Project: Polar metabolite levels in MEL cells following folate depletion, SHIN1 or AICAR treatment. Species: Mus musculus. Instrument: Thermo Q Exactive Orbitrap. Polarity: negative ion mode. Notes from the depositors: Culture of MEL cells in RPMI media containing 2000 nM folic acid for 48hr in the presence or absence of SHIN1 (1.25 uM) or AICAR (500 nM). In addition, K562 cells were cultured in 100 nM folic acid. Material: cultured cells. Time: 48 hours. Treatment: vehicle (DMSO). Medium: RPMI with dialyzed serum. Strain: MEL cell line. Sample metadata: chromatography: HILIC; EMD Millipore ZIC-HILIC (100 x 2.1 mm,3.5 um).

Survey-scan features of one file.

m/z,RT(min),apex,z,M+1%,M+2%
376.088,3.91,5.8e4,-,-,-
362.073,3.91,5.8e4,-,-,-
186.040,3.93,4.6e5,-,-,-
228.051,3.93,3.6e5,-,-,-
289.056,3.93,3.3e5,-,-,-
351.057,3.93,2.7e5,-,-,-
272.041,3.93,2.1e5,-,-,-
209.056,3.93,1.9e5,-,-,-
445.090,3.93,1.8e5,1,33,-
284.077,3.93,1.7e5,-,-,-
199.036,3.93,1.6e5,-,-,-
236.004,3.93,1.1e5,-,-,-
271.045,3.93,9.6e4,-,-,-
198.954,3.93,9.1e4,-,-,-
213.088,3.93,7.8e4,-,-,-
329.062,3.93,7.5e4,-,-,-
143.107,3.93,7.3e4,-,-,-
335.042,3.93,6.9e4,-,-,-
297.025,3.93,6.7e4,-,-,-
216.064,3.93,6.7e4,-,-,-
444.094,3.93,6.6e4,-,-,-
153.019,3.93,6.1e4,-,-,-
245.077,3.93,5.9e4,-,-,-
128.035,3.96,7.6e5,-,-,-
313.067,3.96,3.1e5,1,21,-
318.083,3.96,2.4e5,-,-,-
210.001,3.96,1.8e5,-,-,-
269.077,3.96,1.4e5,-,-,-
124.004,3.96,1.0e5,-,-,-
437.105,3.96,7.8e4,-,-,-
172.061,3.96,6.6e4,-,-,-
123.020,3.96,6.0e4,-,-,-
112.004,3.98,6.5e5,1,7,-
210.040,3.98,2.7e5,-,-,-
206.067,3.98,2.5e5,-,-,-
169.025,3.98,1.6e5,-,-,-
371.047,3.98,7.2e4,-,-,-
243.051,3.98,7.2e4,-,-,-
436.121,3.98,6.3e4,-,-,-
199.024,4.01,4.5e5,1,12,-
115.040,4.01,3.1e5,-,-,-
351.093,4.01,2.0e5,-,-,-
399.068,4.01,1.9e5,-,-,-
394.063,4.01,1.7e5,-,-,-
161.028,4.01,1.4e5,-,-,-
182.009,4.01,1.1e5,-,-,-
370.062,4.01,6.6e4,-,-,-
348.093,4.01,6.0e4,-,-,-
319.067,4.03,2.9e5,-,-,-
413.084,4.03,2.1e5,-,-,-
255.062,4.03,1.9e5,-,-,-
400.072,4.03,8.5e4,-,-,-
225.040,4.03,7.6e4,-,-,-
181.062,4.03,7.1e4,-,-,-
288.036,4.03,7.1e4,-,-,-
269.041,4.05,5.8e4,-,-,-
317.051,4.08,2.4e5,-,-,-
133.050,4.08,1.5e5,-,-,-
396.078,4.08,8.2e4,-,-,-
404.064,4.08,8.2e4,-,-,-
211.072,4.08,7.4e4,-,-,-
113.035,4.10,1.7e5,-,-,-
243.098,4.10,5.8e4,-,-,-
100.040,4.12,7.9e5,-,-,-
155.082,4.12,2.1e5,-,-,-
390.067,4.12,2.0e5,-,-,-
183.004,4.12,7.7e4,-,-,-
238.127,4.12,6.3e4,-,-,-
321.046,4.12,5.8e4,-,-,-
314.051,4.15,7.9e5,1,14,-
429.078,4.15,4.3e5,-,-,-
273.025,4.15,3.9e5,-,-,-
301.020,4.15,3.6e5,-,-,-
75.006,4.15,2.9e5,-,-,-
227.067,4.15,1.2e5,-,-,-
261.061,4.15,1.1e5,-,-,-
319.030,4.15,7.6e4,-,-,-
350.073,4.15,6.9e4,-,-,-
155.071,4.15,6.3e4,-,-,-
102.999,4.17,2.5e5,-,-,-
113.024,4.17,2.1e5,-,-,-
97.040,4.17,7.5e4,-,-,-
183.085,4.17,6.8e4,-,-,-
110.036,4.20,4.6e5,-,-,-
129.030,4.20,1.6e5,-,-,-
278.051,4.20,9.7e4,-,-,-
103.048,4.20,7.7e4,-,-,-
157.014,4.22,3.1e5,-,-,-
408.083,4.22,2.5e5,-,-,-
438.106,4.22,2.0e5,-,-,-
294.993,4.22,1.4e5,-,-,-
214.083,4.22,6.8e4,-,-,-
225.051,4.24,8.9e5,1,10,-
331.030,4.24,6.1e5,1,18,-
251.067,4.24,2.9e5,-,-,-
224.043,4.24,2.3e5,-,-,-
351.074,4.24,2.3e5,-,-,-
201.040,4.24,2.0e5,-,-,-
159.041,4.24,1.9e5,-,-,-
260.041,4.24,1.5e5,-,-,-
327.083,4.24,1.3e5,-,-,-
323.079,4.24,1.2e5,-,-,-
367.105,4.24,9.9e4,-,-,-
285.996,4.24,7.9e4,-,-,-
313.056,4.24,7.3e4,-,-,-
385.062,4.24,7.1e4,-,-,-
213.040,4.24,6.0e4,-,-,-
115.003,4.27,5.6e5,-,-,-
232.046,4.27,4.6e5,1,11,-
298.056,4.27,4.5e5,1,18,-
163.015,4.27,4.0e5,-,-,-
229.035,4.27,2.8e5,-,-,-
270.025,4.27,2.3e5,-,-,-
521.125,4.27,1.5e5,1,32,-
240.012,4.27,1.4e5,-,-,-
433.079,4.27,9.3e4,-,-,-
348.057,4.27,8.2e4,-,-,-
283.029,4.27,8.2e4,-,-,-
507.114,4.27,8.1e4,-,-,-
294.179,4.27,8.1e4,-,-,-
321.063,4.29,8.1e5,1,12,-
286.056,4.29,3.5e5,-,-,-
177.040,4.29,2.3e5,-,-,-
464.066,4.29,1.0e5,-,-,-
259.009,4.29,8.0e4,-,-,-
263.040,4.29,8.0e4,-,-,-
218.067,4.29,6.7e4,-,-,-
414.087,4.29,6.4e4,-,-,-
368.055,4.29,6.2e4,-,-,-
147.030,4.31,8.5e5,-,-,-
195.041,4.31,3.9e5,-,-,-
320.067,4.31,2.1e5,-,-,-
201.023,4.31,1.6e5,-,-,-
185.020,4.31,1.3e5,-,-,-
523.110,4.31,9.3e4,-,-,-
165.040,4.31,9.1e4,-,-,-
173.045,4.31,7.6e4,-,-,-
305.062,4.31,7.3e4,-,-,-
103.010,4.31,7.3e4,-,-,-
290.051,4.31,6.7e4,-,-,-
213.004,4.31,6.2e4,-,-,-
203.019,4.34,9.1e5,-,-,-
477.099,4.34,5.8e5,1,22,-
359.073,4.34,5.2e5,1,16,-
157.033,4.34,3.5e5,-,-,-
134.047,4.34,3.5e5,-,-,-
332.062,4.34,2.3e5,-,-,-
407.063,4.34,1.9e5,-,-,-
365.036,4.34,1.9e5,-,-,-
309.046,4.34,8.7e4,-,-,-
111.020,4.34,6.6e4,-,-,-
407.098,4.34,6.5e4,-,-,-
139.015,4.34,5.9e4,-,-,-
178.051,4.36,4.1e5,-,-,-
74.991,4.36,3.1e5,-,-,-
423.078,4.36,2.1e5,-,-,-
177.030,4.36,1.6e5,-,-,-
102.975,4.36,1.5e5,-,-,-
285.072,4.36,1.5e5,-,-,-
278.023,4.36,1.4e5,-,-,-
399.041,4.36,1.3e5,-,-,-
74.025,4.36,1.2e5,-,-,-
393.031,4.36,1.0e5,-,-,-
325.184,4.36,7.3e4,-,-,-
165.067,4.36,6.5e4,-,-,-
485.085,4.36,6.2e4,-,-,-
75.026,4.39,3.8e5,-,-,-
142.996,4.39,3.5e5,-,-,-
75.005,4.39,3.2e5,-,-,-
100.004,4.39,1.6e5,-,-,-
253.046,4.39,1.4e5,-,-,-
298.020,4.39,7.4e4,-,-,-
245.077,4.39,7.3e4,-,-,-
317.062,4.41,2.8e5,-,-,-
103.032,4.41,2.0e5,-,-,-
343.078,4.41,1.1e5,-,-,-
263.004,4.41,1.0e5,-,-,-
75.015,4.43,2.1e5,-,-,-
75.001,4.43,1.9e5,-,-,-
71.011,4.43,1.5e5,-,-,-
226.035,4.43,1.2e5,-,-,-
124.988,4.43,9.3e4,-,-,-
103.014,4.43,8.9e4,-,-,-
156.002,4.46,3.6e5,-,-,-
125.996,4.46,1.8e5,-,-,-
228.996,4.46,1.7e5,-,-,-
305.015,4.46,1.2e5,-,-,-
442.055,4.46,9.6e4,-,-,-
102.991,4.46,9.4e4,-,-,-
239.019,4.46,6.5e4,-,-,-
75.011,4.48,5.0e5,-,-,-
74.991,4.48,4.1e5,-,-,-
103.008,4.48,3.2e5,-,-,-
353.036,4.48,3.0e5,-,-,-
445.090,4.48,2.3e5,-,-,-
75.000,4.48,1.4e5,-,-,-
344.098,4.48,9.2e4,-,-,-
357.074,4.50,1.7e5,-,-,-
439.036,4.50,1.4e5,-,-,-
207.014,4.50,1.3e5,-,-,-
169.062,4.50,1.1e5,-,-,-
710.075,4.50,1.0e5,-,-,-
377.072,4.50,8.7e4,-,-,-
113.012,4.50,7.8e4,-,-,-
136.015,4.50,6.8e4,-,-,-
335.042,4.50,6.2e4,-,-,-
86.025,4.53,1.1e5,-,-,-
252.044,4.53,1.0e5,-,-,-
112.985,4.53,8.8e4,-,-,-
444.094,4.53,8.5e4,-,-,-
233.049,4.53,6.6e4,-,-,-
441.052,4.55,5.6e5,-,-,-
377.053,4.55,1.5e5,-,-,-
351.019,4.55,8.7e4,-,-,-
106.022,4.55,7.8e4,-,-,-
418.079,4.55,6.4e4,-,-,-
157.014,4.58,8.9e5,-,-,-
75.026,4.58,4.3e5,-,-,-
103.031,4.58,2.3e5,-,-,-
74.991,4.58,2.0e5,-,-,-
103.009,4.58,1.7e5,-,-,-
75.013,4.58,1.6e5,-,-,-
268.046,4.58,8.7e4,-,-,-
361.022,4.58,6.7e4,-,-,-
199.072,4.60,2.2e5,-,-,-
117.014,4.60,1.7e5,-,-,-
102.976,4.60,1.6e5,-,-,-
139.001,4.60,1.5e5,-,-,-
499.112,4.60,9.8e4,-,-,-
91.720,4.60,9.2e4,-,-,-
75.021,4.60,8.5e4,-,-,-
75.167,4.60,7.1e4,-,-,-
247.009,4.60,7.0e4,-,-,-
289.037,4.62,5.9e5,-,-,-
237.025,4.62,5.8e5,-,-,-
449.037,4.62,2.5e5,-,-,-
347.023,4.62,2.5e5,-,-,-
677.046,4.62,2.0e5,-,-,-
380.083,4.62,1.9e5,-,-,-
188.994,4.62,1.4e5,-,-,-
234.007,4.62,8.7e4,-,-,-
394.965,4.65,3.8e5,-,-,-
304.067,4.65,3.6e5,-,-,-
308.991,4.65,3.3e5,-,-,-
329.012,4.65,3.3e5,-,-,-
389.016,4.65,2.6e5,-,-,-
377.034,4.65,1.8e5,-,-,-
158.046,4.65,1.7e5,-,-,-
275.028,4.65,1.3e5,-,-,-
138.019,4.65,1.0e5,-,-,-
281.051,4.65,1.0e5,-,-,-
432.058,4.65,8.4e4,-,-,-
153.067,4.65,7.9e4,-,-,-
331.011,4.67,7.4e5,1,11,20
433.023,4.67,7.3e5,1,23,-
115.999,4.67,5.8e5,-,-,-
89.028,4.67,4.0e5,-,-,-
313.037,4.67,2.9e5,-,-,-
290.056,4.67,2.9e5,-,-,-
330.015,4.67,2.5e5,-,-,-
466.084,4.67,2.1e5,-,-,-
160.061,4.67,1.2e5,-,-,-
259.026,4.67,1.2e5,-,-,-
312.041,4.67,9.9e4,-,-,-
525.072,4.67,7.0e4,-,-,-
361.039,4.69,3.0e5,-,-,-
307.030,4.69,2.5e5,-,-,-
132.012,4.69,2.4e5,-,-,-
418.031,4.69,2.3e5,-,-,-
513.018,4.69,2.2e5,-,-,-
254.030,4.69,2.1e5,-,-,-
480.992,4.69,1.7e5,-,-,-
288.929,4.69,1.5e5,-,-,-
267.035,4.69,1.4e5,-,-,-
210.986,4.72,7.9e5,-,-,-
419.027,4.72,7.9e5,1,27,-
171.030,4.72,2.6e5,-,-,-
477.051,4.72,2.5e5,-,-,-
271.057,4.72,2.2e5,-,-,-
194.042,4.72,2.0e5,-,-,-
378.072,4.72,1.8e5,-,-,-
131.035,4.72,1.4e5,-,-,-
219.106,4.72,1.3e5,-,-,-
127.015,4.72,1.2e5,-,-,-
247.045,4.72,9.9e4,-,-,-
749.069,4.72,9.2e4,-,-,-
498.109,4.74,4.4e5,-,-,-
210.040,4.74,4.0e5,-,-,-
432.118,4.74,3.1e5,-,-,-
243.050,4.74,2.3e5,-,-,-
132.030,4.74,2.3e5,-,-,-
112.971,4.74,1.9e5,-,-,-
179.056,4.74,1.9e5,-,-,-
182.994,4.74,1.9e5,-,-,-
153.030,4.74,1.5e5,-,-,-
288.042,4.74,1.5e5,-,-,-
166.051,4.74,1.3e5,-,-,-
181.062,4.74,1.1e5,-,-,-
351.056,4.74,7.5e4,-,-,-
259.093,4.74,6.8e4,-,-,-
116.051,4.74,6.3e4,-,-,-
333.027,4.77,3.3e5,-,-,-
345.027,4.77,3.3e5,-,-,-
481.063,4.77,2.6e5,-,-,-
517.064,4.77,1.2e5,-,-,-
476.071,4.77,9.7e4,-,-,-
163.051,4.77,9.3e4,-,-,-
227.201,4.77,7.6e4,-,-,-
197.056,4.77,6.6e4,-,-,-
303.035,4.77,6.5e4,-,-,-
204.051,4.79,9.2e5,-,-,-
379.069,4.79,7.6e5,1,17,-
218.030,4.79,6.1e5,-,-,-
112.004,4.79,4.4e5,-,-,-
117.023,4.79,4.3e5,-,-,-
509.077,4.79,4.1e5,1,30,-
172.025,4.79,3.8e5,-,-,-
306.087,4.79,2.6e5,-,-,-
440.068,4.79,2.5e5,-,-,-
320.955,4.79,2.4e5,-,-,-
435.058,4.79,2.4e5,-,-,-
117.025,4.79,2.0e5,-,-,-
217.052,4.79,1.8e5,-,-,-
275.057,4.79,1.6e5,-,-,-
381.031,4.79,1.6e5,-,-,-
175.041,4.79,1.2e5,-,-,-
234.061,4.79,1.1e5,-,-,-
240.051,4.79,1.1e5,-,-,-
710.075,4.79,1.1e5,-,-,-
198.004,4.79,9.1e4,-,-,-
124.040,4.79,8.9e4,-,-,-
336.327,4.79,8.4e4,-,-,-
181.014,4.79,8.1e4,-,-,-
122.024,4.79,7.3e4,-,-,-
240.012,4.79,6.5e4,-,-,-
212.075,4.79,6.2e4,-,-,-
114.019,4.81,8.0e5,-,-,-
307.084,4.81,6.8e5,1,15,-
117.015,4.81,5.0e5,-,-,-
481.023,4.81,4.0e5,-,-,-
422.046,4.81,1.8e5,-,-,-
247.026,4.81,1.6e5,-,-,-
139.051,4.81,1.2e5,-,-,-
116.983,4.81,1.2e5,-,-,-
142.051,4.81,1.2e5,-,-,-
89.002,4.81,1.2e5,-,-,-
263.046,4.81,1.2e5,-,-,-
227.019,4.81,1.2e5,-,-,-
347.062,4.81,1.2e5,-,-,-
557.100,4.81,1.1e5,-,-,-
437.038,4.81,1.1e5,-,-,-
301.067,4.81,9.9e4,-,-,-
349.022,4.81,5.9e4,-,-,-
182.990,4.84,6.8e5,-,-,-
104.035,4.84,2.8e5,-,-,-
96.993,4.84,1.7e5,-,-,-
165.075,4.84,9.9e4,-,-,-
472.038,4.84,9.9e4,-,-,-
239.140,4.84,9.6e4,-,-,-
117.026,4.84,9.4e4,-,-,-
478.072,4.84,9.3e4,-,-,-
366.045,4.84,7.0e4,-,-,-
390.036,4.86,2.7e5,-,-,-
473.035,4.86,2.5e5,-,-,-
451.086,4.86,1.8e5,-,-,-
472.094,4.86,1.5e5,-,-,-
391.068,4.86,1.3e5,-,-,-
390.067,4.86,1.3e5,-,-,-
155.046,4.86,1.2e5,-,-,-
112.040,4.86,1.1e5,-,-,-
96.970,4.86,9.8e4,-,-,-
198.965,4.86,9.7e4,-,-,-
138.019,4.86,9.6e4,-,-,-
256.236,4.86,8.2e4,-,-,-
449.073,4.86,7.0e4,-,-,-
391.032,4.88,8.6e5,1,20,-
152.980,4.88,4.3e5,-,-,-
392.064,4.88,3.9e5,-,-,-
96.977,4.88,2.1e5,-,-,-
127.999,4.88,1.9e5,-,-,-
383.046,4.88,1.9e5,-,-,-
121.029,4.88,1.4e5,-,-,-
303.016,4.88,1.1e5,-,-,-
407.027,4.88,1.0e5,-,-,-
294.179,4.88,1.0e5,-,-,-
243.080,4.88,8.5e4,-,-,-
300.072,4.88,7.5e4,-,-,-
199.170,4.88,7.0e4,-,-,-
382.062,4.88,6.9e4,-,-,-
181.998,4.88,6.8e4,-,-,-
83.014,4.91,6.7e5,-,-,-
479.083,4.91,6.4e5,-,-,-
173.095,4.91,6.1e5,-,-,-
393.048,4.91,4.0e5,1,16,-
467.049,4.91,3.5e5,-,-,-
709.071,4.91,3.4e5,-,-,-
477.069,4.91,3.0e5,-,-,-
365.053,4.91,2.9e5,-,-,-
420.046,4.91,2.8e5,-,-,-
276.072,4.91,1.3e5,-,-,-
